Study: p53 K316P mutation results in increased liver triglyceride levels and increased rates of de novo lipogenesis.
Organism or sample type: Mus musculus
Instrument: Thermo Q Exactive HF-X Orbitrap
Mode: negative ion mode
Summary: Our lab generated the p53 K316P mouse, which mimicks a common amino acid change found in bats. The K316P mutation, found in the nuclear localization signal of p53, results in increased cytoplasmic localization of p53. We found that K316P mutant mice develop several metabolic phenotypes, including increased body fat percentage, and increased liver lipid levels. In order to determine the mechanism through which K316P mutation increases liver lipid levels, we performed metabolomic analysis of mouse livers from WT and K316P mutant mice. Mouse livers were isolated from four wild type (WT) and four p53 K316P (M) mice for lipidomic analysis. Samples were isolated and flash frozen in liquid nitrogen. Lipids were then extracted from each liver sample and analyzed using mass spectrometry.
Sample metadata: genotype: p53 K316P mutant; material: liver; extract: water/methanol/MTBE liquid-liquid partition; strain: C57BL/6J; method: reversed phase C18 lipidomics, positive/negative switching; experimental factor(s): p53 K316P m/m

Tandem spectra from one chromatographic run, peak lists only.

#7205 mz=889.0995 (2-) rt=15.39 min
```
177.0285 [98]
199.1706 [165]
210.0645 [96]
227.2011 [999]
228.2076 [108]
241.6802 [101]
302.1888 [228]
460.5593 [117]
582.5106 [110]
652.3917 [179]
652.8950 [166]
767.0015 [119]
774.5003 [145]
774.9919 [151]
789.0145 [131]
898.5836 [239]
1557.6542 [106]
1633.8405 [140]
```

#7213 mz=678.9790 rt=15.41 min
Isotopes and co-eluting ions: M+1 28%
```
166.9918 [999]
314.9866 [163]
678.9767 [117]
```

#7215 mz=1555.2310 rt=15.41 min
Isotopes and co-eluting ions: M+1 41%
```
258.1505 [483]
467.9772 [480]
639.3779 [483]
713.2224 [780]
837.3911 [575]
1555.2076 [999]
```

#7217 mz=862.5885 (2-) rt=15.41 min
```
61.0016 [999]
180.4078 [377]
201.9689 [432]
213.0139 [684]
256.7623 [348]
514.6761 [369]
703.3940 [474]
```

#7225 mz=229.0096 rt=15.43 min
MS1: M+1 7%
```
229.0093 [999]
```

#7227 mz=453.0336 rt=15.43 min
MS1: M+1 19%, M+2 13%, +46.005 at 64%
```
61.0050 [74]
143.0100 [323]
210.0749 [59]
213.0145 [462]
453.0334 [999]
```

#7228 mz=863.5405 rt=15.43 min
```
61.0024 [512]
61.0055 [888]
82.9453 [383]
137.9727 [384]
144.9737 [396]
191.8984 [418]
203.9440 [451]
213.0146 [999]
228.9502 [430]
302.2356 [599]
341.7948 [401]
435.0192 [397]
661.3778 [466]
732.9869 [451]
818.3950 [477]
```

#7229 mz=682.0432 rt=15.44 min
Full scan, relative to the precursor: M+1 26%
```
52.9069 [318]
56.0536 [208]
61.0006 [428]
86.9862 [242]
143.0104 [331]
213.0142 [453]
453.0330 [999]
632.9668 [250]
682.0386 [438]
```

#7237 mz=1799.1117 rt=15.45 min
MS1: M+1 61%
```
158.9249 [999]
302.2470 [738]
302.2649 [551]
378.6219 [560]
543.2577 [514]
566.3779 [498]
847.8078 [535]
877.4007 [486]
1495.5432 [568]
```

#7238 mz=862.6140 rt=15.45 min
```
61.0037 [729]
61.0070 [558]
169.1744 [373]
191.1802 [430]
213.0140 [999]
456.0253 [540]
```

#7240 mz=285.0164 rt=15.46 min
```
58.9925 [121]
61.0049 [260]
61.9693 [108]
88.8724 [109]
119.9117 [123]
178.9912 [161]
205.1668 [140]
216.9875 [217]
224.9944 [167]
244.9825 [296]
257.0218 [999]
260.1315 [149]
264.9863 [624]
```

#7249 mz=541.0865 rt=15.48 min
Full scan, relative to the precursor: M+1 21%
```
195.0233 [100]
213.0144 [772]
257.0036 [70]
497.0961 [999]
```

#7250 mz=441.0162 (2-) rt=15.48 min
```
60.7096 [65]
82.5332 [41]
96.9590 [164]
127.4283 [45]
167.2859 [47]
192.1332 [41]
210.5370 [47]
217.3184 [153]
259.2901 [44]
303.4617 [46]
344.2708 [45]
344.4301 [51]
441.0168 [999]
```

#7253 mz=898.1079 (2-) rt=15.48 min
```
158.9232 [287]
199.1700 [263]
227.2019 [999]
536.2139 [295]
1101.1616 [263]
1642.1407 [279]
```

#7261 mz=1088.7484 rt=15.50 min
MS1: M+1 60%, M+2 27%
```
101.0711 [364]
143.1183 [749]
155.0822 [751]
168.0897 [258]
186.1243 [618]
197.1296 [999]
239.1756 [257]
256.2040 [282]
257.1601 [313]
299.2096 [377]
302.1930 [555]
382.2951 [279]
617.3076 [278]
893.6215 [586]
1088.7574 [593]
```

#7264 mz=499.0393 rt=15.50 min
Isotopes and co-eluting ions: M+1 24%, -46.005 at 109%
```
61.0051 [310]
174.1564 [126]
195.7820 [111]
213.0150 [204]
453.0337 [999]
```

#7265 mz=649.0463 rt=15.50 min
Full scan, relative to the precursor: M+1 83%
```
61.0021 [205]
117.8907 [112]
231.1333 [96]
274.8353 [109]
298.9265 [98]
435.0238 [268]
527.6187 [103]
649.0452 [999]
```

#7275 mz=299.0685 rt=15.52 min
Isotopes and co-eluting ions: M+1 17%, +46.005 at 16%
```
116.9937 [45]
168.8395 [50]
213.0151 [115]
232.9823 [56]
253.2541 [78]
257.0216 [999]
258.9986 [80]
278.9843 [654]
299.0684 [522]
```

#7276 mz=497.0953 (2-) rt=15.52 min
```
60.7928 [83]
65.5517 [52]
144.5337 [51]
169.2280 [51]
195.0235 [131]
213.0141 [999]
216.0214 [139]
216.0451 [134]
257.0030 [85]
304.1031 [55]
442.1309 [56]
497.0965 [650]
```

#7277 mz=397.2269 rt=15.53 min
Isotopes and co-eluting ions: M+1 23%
```
52.9952 [67]
96.9590 [353]
216.0130 [145]
216.0386 [242]
255.2920 [73]
302.1949 [78]
356.9849 [74]
376.9824 [87]
397.2269 [999]
```

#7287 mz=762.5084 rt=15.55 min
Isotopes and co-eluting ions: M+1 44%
```
60.7156 [300]
69.6015 [214]
89.7559 [276]
121.4042 [251]
128.0955 [238]
217.2388 [999]
304.5879 [255]
```

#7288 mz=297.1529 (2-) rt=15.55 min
```
61.0047 [27]
103.4990 [17]
126.1916 [19]
148.3447 [22]
183.0109 [95]
228.9894 [26]
256.9833 [60]
276.9899 [66]
297.1528 [999]
```

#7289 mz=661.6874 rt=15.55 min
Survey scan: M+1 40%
```
50.9487 [348]
61.0005 [569]
67.0897 [360]
374.1985 [414]
661.6884 [999]
```

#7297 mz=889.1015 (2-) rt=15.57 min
```
133.5560 [101]
199.1701 [105]
227.2016 [999]
228.2062 [151]
278.9890 [86]
652.3873 [84]
652.8914 [116]
698.3990 [89]
703.6141 [103]
774.4864 [121]
774.9899 [100]
```

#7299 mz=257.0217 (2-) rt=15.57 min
```
53.7298 [68]
54.6393 [64]
61.0048 [150]
61.2744 [68]
92.9946 [85]
128.4543 [66]
145.7625 [75]
163.4104 [73]
188.9968 [80]
190.9921 [85]
209.0023 [117]
212.9922 [91]
213.0141 [999]
216.9896 [248]
228.9886 [130]
231.0241 [71]
236.9962 [170]
257.0213 [591]
```

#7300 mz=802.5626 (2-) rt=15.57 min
```
60.7333 [354]
62.8915 [224]
63.5751 [251]
65.9078 [218]
78.8313 [219]
89.6276 [196]
93.0207 [235]
94.3118 [209]
97.3526 [224]
101.0003 [188]
109.5083 [224]
113.7394 [225]
216.8806 [999]
216.9047 [351]
279.2311 [777]
```

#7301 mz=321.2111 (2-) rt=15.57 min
```
60.7317 [34]
69.1012 [27]
76.2911 [28]
92.9945 [26]
96.9591 [490]
140.4271 [26]
168.0774 [27]
204.9879 [29]
216.8762 [121]
216.9882 [28]
227.4740 [29]
252.9896 [28]
254.9869 [67]
272.9952 [34]
277.4907 [26]
280.9831 [32]
300.9905 [88]
321.2104 [999]
```

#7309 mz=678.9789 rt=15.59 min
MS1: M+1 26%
```
61.0120 [49]
166.9919 [999]
196.8623 [41]
314.9860 [165]
678.9800 [127]
```

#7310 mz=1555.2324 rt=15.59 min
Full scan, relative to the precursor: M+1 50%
```
216.6473 [999]
216.6712 [568]
219.3524 [243]
241.0115 [453]
302.2273 [298]
330.3522 [251]
361.5057 [258]
364.1864 [280]
```

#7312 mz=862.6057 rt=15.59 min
```
61.0128 [999]
213.0137 [767]
306.7298 [413]
468.2931 [398]
551.7344 [392]
599.7180 [516]
617.7797 [533]
687.0621 [449]
713.4236 [491]
713.5440 [532]
```
